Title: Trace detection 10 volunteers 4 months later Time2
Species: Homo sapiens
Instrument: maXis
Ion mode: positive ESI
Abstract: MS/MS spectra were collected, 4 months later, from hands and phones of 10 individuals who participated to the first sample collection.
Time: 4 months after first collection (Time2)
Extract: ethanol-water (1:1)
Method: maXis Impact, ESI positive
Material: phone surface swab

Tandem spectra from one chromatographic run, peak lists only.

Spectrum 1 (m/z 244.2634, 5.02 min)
moz: [91.050, 92.057, 115.074, 123.120, 133.102, 140.988, 149.069, 151.110, 165.072, 167.085, 185.047, 198.178, 205.133, 217.153, 218.902, 221.051, 223.847, 225.150, 226.181, 226.256, 227.152, 244.263]
abundance: [25, 22, 16, 25, 25, 27, 26, 10, 31, 17, 20, 19, 21, 30, 9, 17, 16, 31, 6, 20, 21, 100]

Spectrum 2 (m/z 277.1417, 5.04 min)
moz: [99.084, 119.015, 123.012, 131.053, 141.130, 145.101, 165.161, 185.083, 193.992, 204.139, 209.051, 214.044, 223.121, 231.205, 235.085, 244.080, 257.170, 258.077, 258.214, 261.177, 275.161, 277.143]
abundance: [8, 6, 6, 7, 8, 7, 7, 8, 7, 6, 5, 6, 7, 7, 6, 7, 7, 5, 5, 8, 7, 100]

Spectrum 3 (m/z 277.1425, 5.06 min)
moz: [93.070, 116.972, 119.088, 157.028, 159.047, 166.089, 169.056, 181.084, 193.978, 219.105, 219.146, 219.214, 235.137, 237.922, 239.102, 249.105, 253.142, 253.947, 257.135, 259.091, 259.159, 277.143]
abundance: [30, 41, 30, 25, 61, 53, 49, 26, 31, 21, 28, 34, 33, 29, 32, 42, 32, 33, 28, 39, 33, 100]

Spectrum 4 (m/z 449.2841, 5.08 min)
moz: [190.095, 209.131, 213.113, 217.133, 250.099, 256.121, 285.689, 305.213, 307.191, 333.215, 339.133, 339.203, 360.150, 360.690, 385.215, 401.106, 428.266, 429.278, 431.267, 447.237, 447.271, 449.288]
abundance: [19, 17, 24, 17, 19, 17, 18, 17, 18, 17, 18, 21, 20, 18, 17, 20, 18, 17, 20, 64, 67, 100]

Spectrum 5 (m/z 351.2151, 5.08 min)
moz: [101.057, 125.096, 139.073, 157.098, 180.097, 187.081, 205.156, 211.076, 219.076, 231.138, 251.157, 257.032, 265.152, 275.161, 279.077, 282.041, 317.220, 333.201, 336.226, 349.231, 349.321, 351.210]
abundance: [20, 18, 19, 24, 20, 19, 17, 20, 21, 21, 19, 19, 30, 21, 21, 17, 17, 26, 23, 58, 17, 100]

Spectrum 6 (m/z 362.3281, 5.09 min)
moz: [90.980, 109.035, 120.102, 121.107, 143.086, 149.093, 164.046, 217.101, 221.151, 226.119, 243.241, 245.163, 247.124, 273.092, 278.214, 307.065, 318.299, 321.220, 331.687, 352.153, 360.155, 362.327]
abundance: [3, 3, 4, 3, 4, 4, 3, 3, 3, 3, 3, 3, 3, 3, 3, 3, 3, 3, 3, 3, 3, 100]

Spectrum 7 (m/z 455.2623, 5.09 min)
moz: [90.977, 130.996, 153.095, 171.089, 173.136, 197.126, 201.162, 245.132, 265.146, 296.205, 303.671, 316.161, 325.204, 358.173, 388.237, 395.110, 397.138, 414.160, 453.196, 453.255, 453.261, 455.264]
abundance: [18, 14, 13, 14, 18, 13, 14, 13, 17, 15, 17, 15, 14, 16, 13, 19, 16, 15, 19, 15, 38, 100]

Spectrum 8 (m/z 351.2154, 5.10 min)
moz: [93.053, 93.070, 143.080, 145.103, 155.116, 162.995, 179.102, 209.152, 211.093, 219.014, 231.053, 251.126, 261.191, 269.111, 284.221, 314.210, 315.665, 330.138, 331.665, 349.186, 349.313, 351.217]
abundance: [23, 31, 25, 21, 23, 28, 20, 20, 20, 19, 20, 18, 27, 25, 22, 24, 19, 24, 19, 23, 20, 100]

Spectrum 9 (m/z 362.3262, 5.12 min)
moz: [83.047, 95.047, 95.091, 120.099, 123.079, 163.077, 173.120, 198.136, 204.085, 214.126, 222.132, 227.128, 231.081, 233.100, 236.096, 251.079, 290.184, 302.995, 311.149, 351.183, 359.897, 362.327]
abundance: [11, 12, 15, 12, 13, 14, 13, 12, 16, 15, 11, 11, 13, 11, 15, 18, 12, 15, 14, 14, 12, 100]

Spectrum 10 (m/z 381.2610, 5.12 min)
moz: [109.104, 115.079, 150.917, 171.112, 185.088, 197.081, 227.125, 247.083, 314.211, 335.107, 335.162, 344.181, 347.197, 347.226, 347.252, 348.299, 359.180, 361.238, 373.183, 379.216, 379.251, 381.259]
abundance: [8, 8, 9, 8, 11, 10, 9, 10, 9, 9, 12, 8, 9, 9, 8, 9, 8, 9, 10, 15, 15, 100]

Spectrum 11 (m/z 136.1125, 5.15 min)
moz: [118.969, 136.113]
abundance: [16, 100]

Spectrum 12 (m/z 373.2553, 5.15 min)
moz: [93.070, 111.079, 153.122, 169.131, 177.123, 195.097, 201.023, 204.182, 211.171, 229.142, 235.128, 254.249, 255.249, 268.266, 272.172, 305.174, 313.227, 336.190, 338.287, 343.140, 360.157, 373.257]
abundance: [17, 16, 16, 20, 19, 16, 17, 16, 19, 16, 19, 29, 19, 19, 21, 17, 19, 16, 18, 17, 21, 100]

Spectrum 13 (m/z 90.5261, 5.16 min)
moz: [79.023, 79.063, 81.520, 81.766, 82.388, 88.020]
abundance: [100, 26, 77, 16, 23, 62]

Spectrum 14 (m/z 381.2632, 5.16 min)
moz: [111.115, 125.094, 133.061, 154.097, 167.106, 187.081, 194.078, 197.115, 207.136, 241.082, 247.067, 255.153, 257.036, 268.080, 305.289, 307.100, 312.664, 335.231, 349.150, 379.209, 379.238, 381.260]
abundance: [11, 17, 11, 12, 19, 11, 12, 12, 27, 14, 11, 12, 11, 11, 13, 11, 11, 12, 14, 18, 36, 100]

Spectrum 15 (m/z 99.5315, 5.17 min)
moz: [74.938, 79.017, 88.009, 88.024]
abundance: [43, 67, 100, 71]

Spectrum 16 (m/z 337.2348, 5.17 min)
moz: [81.068, 91.056, 109.099, 126.026, 133.109, 138.061, 165.087, 204.896, 209.074, 249.052, 255.856, 263.085, 271.162, 277.136, 305.119, 310.903, 313.981, 317.248, 319.226, 327.680, 335.223, 337.235]
abundance: [45, 54, 44, 66, 40, 36, 47, 38, 37, 40, 40, 43, 42, 52, 31, 33, 52, 35, 33, 47, 41, 100]

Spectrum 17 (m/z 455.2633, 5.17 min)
moz: [86.098, 99.074, 177.097, 183.106, 212.141, 217.133, 224.103, 239.136, 243.132, 253.155, 267.155, 307.229, 379.235, 387.214, 393.134, 409.753, 439.335, 448.695, 453.182, 453.240, 453.289, 455.258]
abundance: [15, 15, 21, 18, 18, 16, 17, 16, 14, 15, 16, 16, 16, 15, 16, 14, 16, 14, 29, 15, 20, 100]

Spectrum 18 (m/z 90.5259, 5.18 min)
moz: [79.017, 88.023, 88.519, 90.528]
abundance: [100, 71, 40, 61]

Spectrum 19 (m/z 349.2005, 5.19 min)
moz: [123.041, 136.078, 147.088, 151.076, 167.078, 173.151, 185.131, 187.086, 205.124, 207.182, 208.108, 211.090, 235.131, 247.121, 280.186, 287.165, 311.166, 325.956, 331.180, 331.263, 338.160, 347.187]
abundance: [62, 71, 77, 73, 61, 100, 73, 77, 79, 64, 67, 65, 80, 62, 67, 74, 80, 68, 68, 86, 97, 88]

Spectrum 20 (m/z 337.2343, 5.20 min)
moz: [93.075, 107.093, 119.082, 125.096, 143.108, 189.122, 190.090, 209.169, 211.064, 227.125, 240.141, 257.195, 264.103, 273.112, 275.119, 290.062, 307.121, 319.201, 330.178, 335.175, 335.217, 337.234]
abundance: [23, 20, 11, 18, 14, 26, 10, 19, 12, 11, 11, 11, 17, 13, 11, 16, 14, 11, 15, 13, 21, 100]

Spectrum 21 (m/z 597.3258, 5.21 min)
moz: [99.046, 103.076, 133.105, 183.100, 211.098, 213.032, 213.070, 257.221, 292.161, 387.238, 390.318, 391.250, 395.231, 409.215, 410.231, 439.235, 485.312, 544.328, 562.026, 595.345, 595.616, 597.325]
abundance: [3, 3, 3, 3, 5, 3, 3, 3, 3, 4, 3, 3, 3, 13, 3, 3, 3, 3, 4, 17, 3, 100]

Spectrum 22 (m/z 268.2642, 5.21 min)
moz: [81.070, 95.082, 96.090, 99.118, 111.111, 155.144, 174.069, 187.111, 197.084, 203.134, 207.102, 209.077, 211.203, 213.215, 218.878, 226.960, 227.119, 247.014, 247.121, 249.117, 250.118, 268.264]
abundance: [9, 6, 8, 11, 7, 8, 7, 7, 8, 9, 7, 7, 16, 7, 9, 6, 9, 8, 8, 11, 7, 100]

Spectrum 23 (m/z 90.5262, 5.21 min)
moz: [79.016, 79.135, 79.591, 88.023, 90.526]
abundance: [80, 12, 17, 100, 57]

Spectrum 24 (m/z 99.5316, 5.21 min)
moz: [79.017, 88.003, 88.023, 89.022, 97.005, 97.030]
abundance: [76, 100, 54, 45, 43, 81]

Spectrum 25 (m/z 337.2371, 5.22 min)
moz: [81.032, 97.072, 111.115, 153.088, 183.082, 183.119, 201.105, 207.070, 229.091, 237.928, 245.141, 256.886, 263.160, 293.141, 295.203, 307.145, 314.174, 319.251, 321.174, 326.143, 335.214, 337.233]
abundance: [18, 16, 19, 17, 19, 19, 19, 15, 16, 14, 16, 15, 16, 14, 17, 16, 19, 19, 16, 17, 16, 100]

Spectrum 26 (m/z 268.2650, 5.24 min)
moz: [93.072, 99.082, 107.086, 121.097, 125.098, 140.065, 174.127, 175.058, 190.076, 199.073, 209.068, 209.114, 226.038, 227.131, 229.037, 237.088, 239.090, 243.027, 245.079, 249.152, 251.204, 260.149]
abundance: [67, 84, 81, 85, 62, 73, 100, 66, 77, 85, 82, 70, 74, 56, 55, 70, 63, 84, 71, 58, 81, 60]

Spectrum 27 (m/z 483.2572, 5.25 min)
moz: [87.042, 131.085, 133.102, 161.089, 171.103, 210.122, 216.131, 217.141, 223.067, 239.133, 291.171, 295.151, 331.263, 335.161, 416.240, 427.284, 460.214, 466.279, 480.297, 481.236, 481.267, 483.251]
abundance: [15, 15, 30, 16, 15, 16, 14, 14, 14, 15, 17, 22, 14, 15, 14, 15, 14, 14, 14, 25, 18, 100]

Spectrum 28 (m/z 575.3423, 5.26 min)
moz: [115.859, 127.112, 227.127, 228.132, 245.136, 255.067, 277.185, 290.211, 324.208, 369.228, 377.237, 387.239, 404.208, 471.247, 537.358, 539.308, 539.444, 540.323, 555.311, 557.330, 573.298, 573.352]
abundance: [36, 35, 74, 42, 60, 38, 37, 39, 41, 62, 40, 100, 36, 36, 37, 42, 36, 37, 46, 74, 45, 45]

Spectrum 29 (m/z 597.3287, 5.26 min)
moz: [165.077, 200.133, 209.117, 227.131, 231.162, 255.121, 285.181, 291.198, 310.234, 339.228, 352.265, 398.280, 407.243, 461.192, 467.289, 482.306, 494.268, 594.301, 594.857, 595.331, 595.824, 597.325]
abundance: [12, 11, 14, 11, 13, 12, 13, 11, 12, 11, 13, 11, 13, 11, 11, 11, 11, 12, 12, 62, 13, 100]

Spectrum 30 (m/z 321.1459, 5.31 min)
moz: [97.102, 125.097, 125.114, 152.156, 159.047, 175.076, 189.110, 195.102, 219.072, 221.163, 227.059, 239.148, 245.069, 255.106, 259.096, 260.133, 264.080, 300.730, 302.122, 305.216, 312.146, 321.149]
abundance: [23, 25, 22, 24, 24, 27, 22, 20, 20, 25, 34, 20, 55, 24, 25, 21, 23, 23, 22, 23, 22, 100]

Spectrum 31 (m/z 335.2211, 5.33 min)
moz: [113.057, 122.104, 133.095, 151.097, 159.118, 161.067, 177.118, 195.105, 247.105, 256.121, 257.151, 259.155, 281.119, 305.147, 307.135, 312.143, 313.135, 319.236, 320.182, 323.661, 325.170, 335.219]
abundance: [12, 12, 9, 14, 11, 11, 10, 10, 10, 11, 15, 9, 12, 10, 9, 14, 10, 12, 10, 15, 10, 100]

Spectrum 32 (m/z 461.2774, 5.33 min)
moz: [109.025, 117.957, 125.101, 143.108, 171.127, 191.098, 207.145, 227.129, 231.144, 246.136, 273.171, 283.168, 335.201, 337.115, 351.209, 356.841, 365.164, 377.682, 443.265, 458.286, 459.254, 461.277]
abundance: [50, 53, 51, 53, 48, 64, 53, 66, 48, 48, 100, 52, 58, 60, 51, 55, 52, 58, 73, 50, 52, 74]

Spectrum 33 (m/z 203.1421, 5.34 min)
moz: [101.953, 131.069, 131.139, 137.055, 158.000, 161.858, 165.092, 185.115, 189.029, 192.104, 198.074, 203.141]
abundance: [31, 45, 6, 42, 36, 35, 56, 36, 42, 78, 36, 100]

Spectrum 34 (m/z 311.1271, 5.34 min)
moz: [85.067, 123.123, 137.071, 137.092, 137.139, 142.939, 143.936, 144.139, 160.953, 175.147, 193.989, 194.023, 215.056, 220.111, 268.259, 271.145, 277.219, 291.200, 293.158, 295.227, 303.155, 311.127]
abundance: [11, 11, 11, 11, 9, 24, 10, 8, 18, 9, 9, 8, 10, 9, 37, 11, 10, 10, 10, 9, 10, 100]

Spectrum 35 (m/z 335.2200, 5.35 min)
moz: [111.117, 121.069, 153.036, 153.110, 157.088, 191.145, 193.117, 199.062, 199.095, 207.090, 209.116, 227.196, 242.965, 280.232, 294.099, 300.175, 301.224, 304.129, 317.191, 319.233, 333.181, 335.216]
abundance: [20, 20, 15, 20, 19, 14, 23, 18, 21, 19, 15, 19, 17, 20, 16, 23, 16, 19, 14, 17, 21, 100]

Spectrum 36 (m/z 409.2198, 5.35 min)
moz: [109.106, 123.041, 137.060, 161.130, 163.114, 179.105, 197.115, 201.967, 272.832, 281.069, 300.051, 314.161, 315.171, 346.151, 360.153, 361.208, 366.172, 370.113, 377.126, 407.237, 407.269, 409.222]
abundance: [15, 14, 16, 18, 18, 16, 14, 14, 14, 14, 20, 15, 15, 15, 14, 16, 14, 15, 14, 19, 15, 100]

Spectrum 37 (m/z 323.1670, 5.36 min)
moz: [83.085, 108.044, 133.062, 151.073, 167.103, 177.091, 179.110, 185.091, 195.100, 198.108, 202.089, 205.124, 205.204, 217.118, 222.117, 229.133, 246.083, 259.172, 279.187, 307.192, 321.211, 323.167]
abundance: [13, 13, 21, 22, 13, 25, 13, 13, 15, 14, 14, 14, 12, 14, 15, 13, 12, 22, 15, 16, 49, 100]

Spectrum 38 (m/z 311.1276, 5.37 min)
moz: [85.100, 95.090, 109.102, 125.089, 141.073, 142.939, 179.105, 195.136, 201.167, 232.104, 245.191, 268.263, 277.210, 281.273, 282.148, 293.203, 294.159, 295.221, 298.113, 298.158, 309.165, 311.127]
abundance: [4, 5, 5, 4, 5, 14, 5, 5, 5, 4, 4, 4, 4, 6, 5, 6, 5, 7, 4, 5, 4, 100]

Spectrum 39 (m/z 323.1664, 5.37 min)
moz: [93.080, 101.091, 123.116, 131.085, 133.075, 136.923, 151.077, 157.063, 163.073, 175.083, 176.082, 183.174, 215.108, 259.175, 281.206, 292.140, 295.131, 296.168, 305.132, 307.149, 321.200, 323.167]
abundance: [26, 22, 21, 21, 24, 23, 51, 26, 22, 23, 41, 54, 21, 22, 22, 22, 22, 22, 23, 22, 41, 100]

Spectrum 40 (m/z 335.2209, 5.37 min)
moz: [115.072, 163.073, 165.128, 169.119, 188.073, 189.016, 221.134, 237.109, 239.026, 245.079, 249.052, 250.155, 253.231, 279.107, 293.127, 294.287, 295.100, 314.164, 316.221, 318.224, 333.203, 335.221]
abundance: [15, 11, 11, 13, 20, 11, 18, 15, 11, 10, 11, 19, 17, 12, 12, 13, 11, 16, 14, 11, 15, 100]

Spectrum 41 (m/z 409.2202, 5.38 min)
moz: [90.982, 99.044, 135.075, 139.073, 151.107, 195.139, 207.102, 213.096, 225.099, 239.161, 305.115, 331.216, 364.172, 368.153, 372.214, 380.173, 387.167, 389.257, 401.233, 403.169, 407.242, 409.218]
abundance: [15, 13, 14, 15, 16, 16, 14, 16, 14, 14, 14, 14, 16, 15, 15, 14, 21, 14, 16, 14, 28, 100]

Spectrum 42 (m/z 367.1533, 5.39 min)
moz: [99.080, 119.086, 166.976, 171.102, 176.163, 183.176, 191.104, 209.074, 214.088, 244.864, 245.150, 251.129, 271.168, 280.169, 289.141, 334.131, 334.688, 346.163, 357.672, 365.138, 365.227, 367.153]
abundance: [4, 4, 13, 3, 4, 5, 4, 3, 4, 4, 6, 4, 3, 4, 3, 3, 4, 5, 3, 15, 6, 100]

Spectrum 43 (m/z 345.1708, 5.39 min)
moz: [95.084, 105.035, 105.067, 144.995, 153.058, 163.004, 164.010, 164.081, 164.999, 181.018, 187.130, 198.142, 211.203, 227.137, 237.222, 241.221, 249.165, 315.195, 329.286, 343.136, 343.254, 345.171]
abundance: [9, 8, 10, 9, 9, 100, 10, 8, 17, 8, 9, 9, 11, 9, 11, 9, 10, 9, 15, 12, 12, 59]

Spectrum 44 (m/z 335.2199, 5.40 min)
moz: [95.086, 121.062, 158.997, 172.145, 173.128, 179.128, 196.110, 225.108, 227.131, 230.122, 239.139, 254.153, 266.210, 275.165, 278.071, 281.166, 296.147, 301.158, 317.177, 319.204, 333.204, 335.218]
abundance: [11, 14, 15, 10, 9, 11, 10, 7, 10, 12, 8, 9, 13, 9, 11, 11, 8, 9, 9, 13, 8, 100]

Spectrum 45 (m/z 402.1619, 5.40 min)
moz: [123.039, 135.117, 151.039, 179.993, 183.175, 184.066, 196.982, 215.123, 239.128, 246.145, 275.115, 275.155, 345.097, 379.146, 380.151, 381.174, 383.167, 384.200, 391.711, 397.159, 400.190, 402.159]
abundance: [42, 37, 37, 45, 37, 41, 40, 42, 72, 37, 42, 100, 46, 80, 66, 75, 37, 46, 40, 98, 40, 42]

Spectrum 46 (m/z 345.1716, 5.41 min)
moz: [99.082, 101.057, 144.992, 163.004, 163.074, 164.005, 164.997, 169.020, 173.131, 181.012, 208.137, 214.266, 223.167, 231.196, 237.137, 243.198, 291.260, 298.182, 324.162, 326.194, 343.236, 345.170]
abundance: [6, 5, 4, 100, 9, 5, 5, 4, 4, 14, 5, 4, 5, 4, 5, 4, 5, 5, 4, 4, 5, 38]

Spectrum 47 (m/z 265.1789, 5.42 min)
moz: [107.082, 109.100, 115.053, 115.072, 125.098, 155.059, 155.980, 171.162, 191.112, 197.241, 199.039, 219.182, 222.100, 249.143, 265.181]
abundance: [23, 59, 59, 55, 49, 66, 68, 66, 55, 46, 40, 53, 49, 46, 100]

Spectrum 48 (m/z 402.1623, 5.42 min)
moz: [93.070, 95.082, 123.081, 128.081, 163.071, 177.097, 178.969, 196.978, 203.100, 207.022, 217.162, 227.068, 233.003, 239.130, 245.149, 275.158, 276.166, 277.106, 293.168, 361.141, 379.144, 380.156]
abundance: [45, 44, 45, 45, 44, 40, 40, 42, 41, 47, 43, 45, 41, 95, 48, 48, 42, 56, 56, 64, 70, 100]

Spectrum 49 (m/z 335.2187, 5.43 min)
moz: [109.104, 133.105, 139.076, 149.096, 171.039, 175.785, 210.146, 213.041, 232.833, 265.133, 273.175, 277.186, 288.272, 290.160, 290.215, 313.202, 314.662, 317.163, 319.229, 320.165, 333.200, 335.220]
abundance: [11, 10, 12, 10, 11, 10, 13, 15, 11, 11, 10, 11, 11, 13, 11, 13, 12, 11, 10, 10, 11, 100]

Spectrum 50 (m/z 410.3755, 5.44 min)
moz: [135.118, 155.111, 203.179, 210.185, 221.195, 302.272, 303.303, 307.156, 321.324, 338.341, 348.330, 348.357, 350.341, 358.315, 359.310, 367.153, 368.150, 376.320, 377.322, 378.327, 393.345, 410.376]
abundance: [7, 4, 4, 4, 5, 4, 5, 4, 4, 10, 22, 6, 7, 10, 5, 12, 6, 26, 18, 6, 7, 100]

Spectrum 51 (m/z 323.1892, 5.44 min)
moz: [85.063, 85.098, 86.067, 91.056, 95.087, 97.099, 109.099, 110.104, 123.120, 125.096, 165.164, 167.075, 179.185, 183.174, 184.177, 187.154, 221.154, 251.173, 271.145, 280.119, 293.192, 307.184]
abundance: [20, 17, 24, 22, 29, 22, 22, 18, 16, 20, 23, 17, 20, 100, 32, 18, 21, 17, 19, 21, 23, 17]

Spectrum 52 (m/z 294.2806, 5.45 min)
moz: [111.079, 123.083, 125.094, 133.137, 135.124, 137.130, 145.077, 151.117, 169.108, 185.134, 209.109, 211.108, 219.135, 231.099, 234.158, 253.138, 261.175, 272.152, 275.205, 277.182, 277.219, 294.278]
abundance: [26, 31, 36, 38, 35, 35, 38, 28, 22, 36, 34, 29, 28, 32, 38, 31, 23, 40, 26, 34, 24, 100]

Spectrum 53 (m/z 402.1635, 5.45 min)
moz: [85.065, 160.955, 180.132, 183.176, 213.116, 239.132, 249.124, 257.142, 259.085, 270.242, 273.142, 297.296, 331.180, 341.125, 347.185, 355.227, 361.148, 369.260, 379.151, 384.685, 385.247, 398.150]
abundance: [47, 48, 45, 52, 60, 100, 54, 66, 50, 47, 48, 58, 44, 50, 52, 48, 50, 44, 92, 48, 67, 43]

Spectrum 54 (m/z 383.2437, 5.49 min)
moz: [98.117, 109.104, 123.081, 135.115, 165.090, 177.086, 178.099, 217.191, 228.107, 263.195, 282.283, 291.184, 291.241, 293.212, 326.136, 343.122, 345.185, 365.236, 380.728, 381.259, 381.327, 383.245]
abundance: [30, 29, 25, 33, 26, 24, 25, 25, 27, 26, 41, 29, 25, 28, 27, 28, 30, 81, 31, 31, 33, 100]

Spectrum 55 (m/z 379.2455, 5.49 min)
moz: [95.047, 95.084, 109.099, 149.064, 149.134, 163.111, 257.136, 262.134, 268.152, 275.148, 286.133, 323.213, 331.191, 331.220, 336.222, 337.107, 337.172, 338.112, 344.232, 377.230, 377.266, 379.245]
abundance: [24, 30, 27, 26, 25, 35, 28, 28, 25, 26, 27, 22, 26, 31, 26, 55, 24, 23, 23, 85, 49, 100]

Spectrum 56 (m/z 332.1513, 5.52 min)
moz: [86.013, 105.034, 106.040, 123.118, 149.060, 150.061, 151.142, 160.990, 179.001, 185.026, 197.009, 223.029, 249.044, 267.055, 268.061, 273.079, 273.128, 275.333, 285.013, 292.144, 315.129, 327.060]
abundance: [4, 16, 3, 3, 100, 7, 3, 7, 14, 4, 8, 4, 7, 7, 3, 4, 4, 4, 3, 3, 6, 3]

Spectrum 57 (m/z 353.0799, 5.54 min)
moz: [105.037, 126.097, 151.112, 195.028, 199.163, 209.155, 223.139, 227.185, 237.103, 256.127, 263.242, 267.029, 291.192, 303.061, 304.133, 313.664, 316.996, 333.157, 351.161, 351.194, 351.232, 353.076]
abundance: [52, 55, 54, 100, 52, 66, 53, 56, 54, 52, 53, 52, 75, 66, 81, 80, 64, 62, 59, 65, 53, 68]

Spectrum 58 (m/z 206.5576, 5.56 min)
moz: [84.988, 105.033, 121.005, 144.000, 160.992, 170.997, 179.003, 192.777, 194.975, 195.011, 195.046, 195.066, 199.126, 204.051]
abundance: [37, 92, 24, 24, 59, 35, 37, 33, 17, 24, 38, 30, 35, 100]

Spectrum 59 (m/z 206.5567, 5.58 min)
moz: [99.044, 105.034, 106.032, 146.938, 149.100, 149.977, 160.995, 165.087, 180.059, 184.185, 186.053, 195.041, 197.023, 204.054]
abundance: [42, 100, 35, 28, 35, 15, 38, 38, 25, 45, 38, 31, 44, 53]

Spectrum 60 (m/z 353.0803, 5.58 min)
moz: [82.074, 93.068, 99.076, 109.099, 121.061, 131.089, 165.021, 171.112, 183.084, 210.108, 219.096, 224.136, 236.194, 245.224, 295.203, 321.181, 334.233, 334.306, 335.251, 337.241, 351.108, 351.213]
abundance: [60, 62, 49, 41, 49, 48, 58, 50, 45, 71, 49, 56, 46, 46, 54, 56, 44, 50, 82, 100, 73, 93]

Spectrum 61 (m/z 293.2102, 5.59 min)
moz: [105.035, 105.067, 119.082, 121.066, 136.085, 136.904, 141.089, 153.117, 161.125, 208.982, 233.191, 235.082, 245.129, 257.029, 259.200, 267.087, 274.096, 275.125, 277.185, 277.209, 291.161, 293.210]
abundance: [23, 15, 24, 24, 29, 16, 23, 23, 18, 20, 21, 21, 23, 17, 16, 17, 37, 25, 19, 18, 20, 100]

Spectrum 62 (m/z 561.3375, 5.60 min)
moz: [113.059, 126.032, 189.169, 211.140, 227.132, 228.134, 249.153, 321.169, 329.166, 337.113, 345.196, 347.226, 355.200, 359.222, 361.215, 367.148, 408.192, 416.188, 543.321, 545.364, 559.339, 561.341]
abundance: [23, 25, 27, 28, 62, 24, 33, 22, 23, 54, 22, 27, 22, 30, 22, 22, 22, 24, 31, 26, 56, 100]

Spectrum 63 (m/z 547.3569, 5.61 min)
moz: [167.113, 175.071, 193.125, 231.099, 266.174, 293.141, 308.186, 317.198, 337.105, 375.165, 417.269, 431.282, 495.278, 511.491, 519.010, 529.341, 539.292, 544.290, 544.322, 545.294, 545.345, 547.356]
abundance: [17, 15, 33, 15, 19, 16, 14, 14, 24, 14, 15, 20, 16, 18, 17, 14, 15, 19, 19, 28, 67, 100]
